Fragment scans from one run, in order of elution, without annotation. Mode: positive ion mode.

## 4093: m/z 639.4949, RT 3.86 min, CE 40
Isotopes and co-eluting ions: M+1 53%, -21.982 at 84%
- 51.869;143
- 62.362;213
- 85.356;126
- 118.688;135
- 157.545;146
- 173.416;182
- 192.447;147
- 218.156;999
- 300.968;321
- 639.498;995

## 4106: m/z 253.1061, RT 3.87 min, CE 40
- 55.935;65
- 72.938;21
- 84.960;20
- 95.086;24
- 99.045;31
- 117.055;59
- 136.062;999
- 137.067;831
- 180.889;33
- 183.913;43
- 197.891;26
- 203.939;22
- 208.884;40
- 208.984;24
- 210.884;23
- 213.923;71
- 217.163;61
- 217.191;65
- 222.884;25
- 226.894;33

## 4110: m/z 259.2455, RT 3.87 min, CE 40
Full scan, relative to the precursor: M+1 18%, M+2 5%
- 55.935;192
- 59.032;569
- 61.011;200
- 67.936;82
- 72.938;210
- 73.047;248
- 75.027;312
- 77.042;280
- 84.081;90
- 91.058;474
- 93.037;284
- 105.073;178
- 119.089;96
- 183.913;477
- 185.929;94
- 188.897;120
- 201.923;115
- 202.912;374
- 208.884;176
- 213.924;91
- 216.811;685
- 217.988;90
- 218.869;122
- 227.939;257
- 244.923;138
- 245.230;999
- 248.940;121
- 259.243;94

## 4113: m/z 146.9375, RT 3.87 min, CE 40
- 52.672;423
- 62.364;638
- 90.948;999
- 105.041;572
- 136.952;464

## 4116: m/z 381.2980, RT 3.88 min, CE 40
- 93.063;92
- 214.982;150
- 215.007;999
- 284.959;96
- 300.956;289
- 381.298;446

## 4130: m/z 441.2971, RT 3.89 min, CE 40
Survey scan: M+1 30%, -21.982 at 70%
- 216.043;119
- 299.142;115
- 300.947;153
- 300.979;187
- 441.295;999

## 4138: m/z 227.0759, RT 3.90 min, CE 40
- 55.935;332
- 90.977;39
- 116.966;27
- 130.982;131
- 144.998;150
- 165.902;27
- 166.945;29
- 167.070;54
- 168.925;63
- 169.933;56
- 181.933;49
- 183.912;999
- 184.971;27
- 185.029;97
- 185.929;79
- 186.935;44
- 187.045;53
- 194.942;49
- 196.920;81
- 201.923;516
- 203.939;100
- 209.928;80
- 211.908;30
- 212.966;36
- 213.923;135
- 214.932;37
- 219.934;131
- 227.075;27

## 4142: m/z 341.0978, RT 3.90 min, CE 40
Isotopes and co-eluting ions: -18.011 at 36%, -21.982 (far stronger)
- 57.070;152
- 217.032;999
- 217.057;331
- 297.107;231
- 300.957;370
- 341.098;989

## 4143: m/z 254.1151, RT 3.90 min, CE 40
- 55.935;696
- 90.977;125
- 136.062;999
- 137.065;299
- 138.069;120
- 168.924;132
- 180.889;264
- 181.918;170
- 183.912;566
- 185.928;131
- 186.936;125
- 190.018;96
- 196.920;177
- 197.891;394
- 201.923;236
- 203.939;198
- 208.883;123
- 209.997;103
- 213.923;839
- 215.902;154
- 216.894;97
- 217.003;141
- 217.042;268
- 225.956;110
- 226.895;114
- 229.987;114
- 231.933;188
- 236.877;145

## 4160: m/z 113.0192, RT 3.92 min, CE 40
- 70.080;575
- 81.873;585
- 92.864;730
- 99.004;894
- 113.018;999

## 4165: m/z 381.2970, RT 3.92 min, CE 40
- 67.905;204
- 112.973;250
- 214.752;205
- 214.789;893
- 214.835;249
- 282.159;216
- 300.961;344
- 381.300;999

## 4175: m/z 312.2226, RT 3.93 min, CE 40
- 57.071;364
- 57.936;251
- 181.049;362
- 211.892;318
- 226.895;326
- 269.928;290
- 300.963;959
- 312.224;999

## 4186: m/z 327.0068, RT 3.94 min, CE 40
- 55.935;83
- 86.097;150
- 132.959;71
- 181.048;72
- 189.057;136
- 197.910;61
- 214.051;999
- 300.975;267

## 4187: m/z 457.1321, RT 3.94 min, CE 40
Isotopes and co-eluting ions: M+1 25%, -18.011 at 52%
- 200.787;98
- 213.981;121
- 214.023;532
- 214.064;290
- 300.966;175
- 457.132;999

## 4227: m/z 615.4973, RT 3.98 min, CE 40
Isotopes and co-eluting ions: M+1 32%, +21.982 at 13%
- 216.808;811
- 232.902;119
- 300.960;303
- 609.849;123
- 615.494;999

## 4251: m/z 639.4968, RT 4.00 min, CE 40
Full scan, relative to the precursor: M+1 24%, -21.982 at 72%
- 70.041;56
- 99.936;58
- 214.195;999
- 234.083;73
- 300.980;200
- 443.435;81
- 639.493;486

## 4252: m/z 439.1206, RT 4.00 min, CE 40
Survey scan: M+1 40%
- 101.978;200
- 102.863;239
- 264.874;263
- 300.952;540
- 388.446;249
- 439.125;999

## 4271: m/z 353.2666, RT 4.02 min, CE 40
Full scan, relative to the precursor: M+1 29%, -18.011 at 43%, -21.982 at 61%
- 76.022;112
- 177.050;138
- 223.061;113
- 300.967;999
- 353.266;528

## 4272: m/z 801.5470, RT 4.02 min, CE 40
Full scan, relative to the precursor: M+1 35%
- 64.901;151
- 216.928;999
- 216.953;340
- 234.987;176
- 300.940;188
- 300.973;362
- 506.593;167
- 614.633;183

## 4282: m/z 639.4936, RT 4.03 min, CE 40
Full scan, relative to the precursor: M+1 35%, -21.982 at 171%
- 55.936;145
- 70.104;168
- 293.214;192
- 300.975;275
- 368.892;183
- 639.493;999

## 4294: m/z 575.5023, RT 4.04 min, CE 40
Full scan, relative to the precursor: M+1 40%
- 57.071;265
- 67.055;334
- 81.070;380
- 95.086;341
- 154.813;195
- 222.152;186
- 300.940;205
- 300.980;152
- 301.002;209
- 575.505;999

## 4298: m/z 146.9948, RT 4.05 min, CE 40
- 62.380;736
- 63.436;606
- 90.948;999
- 121.950;750

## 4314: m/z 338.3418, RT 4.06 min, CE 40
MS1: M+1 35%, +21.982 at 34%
- 69.071;256
- 104.042;214
- 216.901;704
- 216.928;999
- 218.869;224
- 300.969;400
- 338.342;322

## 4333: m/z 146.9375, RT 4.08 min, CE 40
- 61.641;480
- 62.361;518
- 80.997;412
- 90.948;999
- 133.098;432

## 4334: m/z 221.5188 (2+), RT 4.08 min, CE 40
- 55.935;24
- 58.066;999
- 59.069;29
- 74.061;49
- 90.948;25
- 104.107;87
- 111.080;23
- 130.065;35
- 132.044;25
- 148.076;61
- 157.076;28
- 158.060;50
- 160.076;63
- 161.960;23
- 175.087;84
- 175.977;30
- 193.158;24
- 202.896;27
- 217.816;54

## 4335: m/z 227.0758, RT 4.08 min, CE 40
- 55.055;25
- 55.935;300
- 90.977;33
- 116.966;31
- 130.982;88
- 144.998;121
- 165.902;33
- 167.071;50
- 168.926;80
- 169.933;67
- 181.933;39
- 183.912;999
- 184.969;42
- 185.029;103
- 185.929;62
- 186.936;47
- 187.045;55
- 196.920;82
- 201.923;526
- 203.939;101
- 208.884;26
- 209.928;86
- 212.966;34
- 213.923;126
- 214.931;27
- 215.785;134
- 219.933;135
- 227.075;33

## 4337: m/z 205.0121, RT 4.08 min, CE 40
- 58.066;999
- 108.081;31
- 146.060;32
- 190.996;45
- 191.972;21
- 205.013;42

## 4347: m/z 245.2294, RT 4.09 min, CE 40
- 55.935;290
- 59.032;184
- 61.011;78
- 73.048;127
- 75.027;106
- 77.042;126
- 84.960;71
- 91.058;89
- 93.037;101
- 168.926;100
- 169.933;68
- 183.912;999
- 185.929;114
- 201.923;381
- 202.965;151
- 203.939;158
- 209.929;79
- 213.923;329
- 216.891;65
- 217.954;79
- 219.934;75
- 220.885;74
- 227.115;61
- 227.939;608
- 231.933;96
- 231.969;96
- 234.951;65
- 245.228;373

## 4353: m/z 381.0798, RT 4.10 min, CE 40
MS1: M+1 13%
- 54.070;203
- 71.029;225
- 204.085;271
- 300.958;298
- 381.078;999

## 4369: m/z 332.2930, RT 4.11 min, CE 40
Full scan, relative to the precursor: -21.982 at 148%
- 99.021;218
- 265.306;231
- 300.950;999
- 332.292;493

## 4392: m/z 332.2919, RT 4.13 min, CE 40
- 65.081;81
- 74.077;86
- 81.034;93
- 215.834;999
- 233.099;97
- 287.231;95
- 300.960;257
- 332.291;213

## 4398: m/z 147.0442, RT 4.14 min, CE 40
- 58.503;670
- 62.369;846
- 64.354;717
- 65.681;702
- 90.948;999
- 104.553;736
- 118.942;731

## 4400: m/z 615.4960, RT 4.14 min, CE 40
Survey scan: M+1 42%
- 65.891;104
- 75.020;99
- 127.873;102
- 217.763;312
- 217.789;508
- 300.963;237
- 312.995;133
- 332.190;108
- 561.096;116
- 615.495;999

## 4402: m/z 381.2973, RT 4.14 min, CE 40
- 160.915;209
- 287.113;235
- 300.963;462
- 308.809;302
- 381.299;999

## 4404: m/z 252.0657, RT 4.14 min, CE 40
- 117.055;31
- 136.062;999

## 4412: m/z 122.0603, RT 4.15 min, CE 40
- 55.935;999
- 60.939;519
- 71.930;435
- 72.938;807
- 90.904;531
- 93.936;733
- 95.050;405
- 107.852;372
- 113.019;431

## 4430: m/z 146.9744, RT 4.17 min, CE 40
- 51.046;535
- 74.980;463
- 90.948;999
- 103.940;534
- 131.993;557
- 140.008;511

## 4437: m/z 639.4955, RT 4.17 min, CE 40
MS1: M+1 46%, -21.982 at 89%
- 122.007;149
- 153.958;166
- 172.095;154
- 300.973;375
- 323.213;144
- 510.269;155
- 584.891;144
- 639.497;999

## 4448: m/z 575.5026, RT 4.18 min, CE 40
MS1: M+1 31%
- 57.071;351
- 67.055;310
- 81.070;653
- 95.086;497
- 109.101;331
- 127.157;238
- 300.965;707
- 386.336;230
- 575.501;999

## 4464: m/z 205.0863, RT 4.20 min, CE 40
- 58.066;999
- 108.081;35
- 146.060;25
- 159.080;24
- 177.957;30
- 190.997;49
- 191.972;25

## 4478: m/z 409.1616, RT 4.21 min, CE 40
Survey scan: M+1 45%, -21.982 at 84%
- 208.884;190
- 217.061;999
- 300.975;268
- 336.804;196
- 409.162;719

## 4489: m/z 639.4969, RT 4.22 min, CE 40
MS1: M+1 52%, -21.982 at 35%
- 187.820;144
- 238.836;136
- 270.720;141
- 300.968;297
- 639.498;999

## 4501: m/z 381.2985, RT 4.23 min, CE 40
- 148.093;178
- 190.111;182
- 214.772;706
- 214.811;344
- 214.850;228
- 300.975;303
- 318.847;198
- 381.298;999

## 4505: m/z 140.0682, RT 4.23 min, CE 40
- 50.978;375
- 116.966;426
- 125.023;999
- 130.981;546

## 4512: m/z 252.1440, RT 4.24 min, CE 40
- 55.935;29
- 84.960;37
- 90.092;33
- 104.107;30
- 117.054;30
- 136.062;999
- 183.926;25
- 208.884;23
- 210.885;26
- 217.078;37
- 222.883;30
- 226.893;23
- 237.908;45
- 252.141;129

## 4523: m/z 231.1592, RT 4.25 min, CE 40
- 55.935;339
- 66.916;39
- 70.066;149
- 72.938;47
- 84.938;57
- 84.960;83
- 90.948;49
- 143.090;81
- 144.091;144
- 158.975;136
- 168.925;85
- 169.933;56
- 173.997;47
- 177.956;46
- 183.912;783
- 185.928;90
- 186.935;50
- 188.925;118
- 199.944;79
- 201.923;283
- 203.940;122
- 213.922;442
- 213.960;114
- 217.954;251
- 217.988;155
- 219.931;51
- 231.160;999

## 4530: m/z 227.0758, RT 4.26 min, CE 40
- 55.935;331
- 90.977;64
- 112.971;22
- 130.982;107
- 144.998;123
- 165.902;25
- 167.071;55
- 168.925;71
- 169.933;69
- 181.933;41
- 183.912;999
- 184.971;31
- 185.029;115
- 185.928;63
- 186.935;70
- 187.045;41
- 196.920;92
- 201.923;477
- 203.939;100
- 209.927;77
- 211.908;33
- 212.964;36
- 213.923;119
- 214.931;33
- 217.025;60
- 217.053;54
- 219.933;137
- 227.074;22

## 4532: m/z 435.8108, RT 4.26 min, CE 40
- 80.056;96
- 123.967;91
- 208.884;99
- 216.176;232
- 216.200;999
- 220.191;118
- 299.738;105
- 300.947;145
- 300.981;211
- 370.862;107

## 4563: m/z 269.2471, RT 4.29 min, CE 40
- 55.055;307
- 55.935;501
- 84.960;588
- 96.081;270
- 121.102;318
- 136.062;587
- 137.065;401
- 152.058;334
- 168.926;391
- 181.049;407
- 183.913;566
- 196.921;515
- 199.892;381
- 201.925;414
- 208.885;524
- 219.210;366
- 250.896;313
- 255.880;999
- 269.249;452

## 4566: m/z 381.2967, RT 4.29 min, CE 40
- 50.050;161
- 65.909;138
- 78.092;127
- 108.042;133
- 215.907;540
- 215.934;999
- 268.281;161
- 300.951;370
- 381.297;562

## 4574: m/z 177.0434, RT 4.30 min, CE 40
- 55.935;113
- 56.943;253
- 59.050;69
- 70.959;296
- 72.938;199
- 74.953;95
- 84.960;113
- 88.969;84
- 90.948;157
- 100.969;66
- 102.948;58
- 104.964;37
- 105.935;113
- 114.948;37
- 114.984;475
- 116.964;81
- 118.943;79
- 123.945;53
- 130.979;999
- 131.002;51
- 132.959;48
- 132.995;270
- 135.945;47
- 145.028;67
- 148.990;395
- 149.011;84
- 158.974;195
- 159.946;50

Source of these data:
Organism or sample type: Triticum aestivum
Instrument: Thermo Q Exactive HF-X Orbitrap
This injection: method: positive polarity, C18; extract: 80% methanol; material: grain; strain: Zhengmai 7698; sample source: wheat grains; cultivar: ZM7698
Dataset: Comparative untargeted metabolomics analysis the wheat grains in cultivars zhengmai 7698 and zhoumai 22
